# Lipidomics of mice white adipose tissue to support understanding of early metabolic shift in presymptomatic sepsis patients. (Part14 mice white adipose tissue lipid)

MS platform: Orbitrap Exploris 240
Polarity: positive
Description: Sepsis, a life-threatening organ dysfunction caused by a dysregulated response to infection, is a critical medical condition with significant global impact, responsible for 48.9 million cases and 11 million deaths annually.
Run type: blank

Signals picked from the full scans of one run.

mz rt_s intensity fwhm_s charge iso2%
1130.332 1238 7.4e4 55 - -
601.472 1238 5.9e4 14 - -
981.598 1238 5.6e4 29 - -
1030.764 1238 5.6e4 5 - -
584.359 1238 5.2e4 11 - -
955.708 1239 1.0e5 220 - -
565.855 1239 5.6e4 4 - -
835.618 1239 7.5e4 17 - -
1008.731 1239 6.5e4 32 - -
656.495 1239 6.2e4 37 - -
639.659 1239 6.2e4 4 - -
321.264 1239 5.6e4 29 - -
972.388 1239 5.3e4 7 - -
523.205 1239 5.2e4 20 - -
791.588 1240 1.0e5 12 - -
818.593 1240 9.6e4 8 - -
817.944 1240 9.6e4 46 - -
363.310 1240 6.1e4 22 - -
477.302 1240 6.1e4 9 - -
952.704 1240 5.8e4 8 3 -
239.103 1240 5.1e4 14 - -
795.582 1240 6.7e4 7 - -
498.452 1240 5.6e4 23 - -
780.571 1240 5.1e4 5 - -
322.210 1240 5.0e4 7 - -
775.565 1241 9.0e4 34 - -
767.064 1241 6.9e4 8 - -
587.868 1241 6.2e4 7 - -
604.456 1241 6.0e4 21 - -
521.830 1242 8.6e4 38 - -
906.259 1242 8.1e4 16 - -
624.473 1242 5.8e4 7 - -
653.408 1242 5.8e4 10 - -
585.443 1243 7.8e4 23 - -
813.596 1243 6.8e4 8 - -
365.105 1243 5.2e4 11 - -
372.244 1244 8.8e4 195 - -
513.322 1244 7.3e4 51 - -
723.582 1244 6.5e4 21 - -
571.429 1244 6.1e4 6 - -
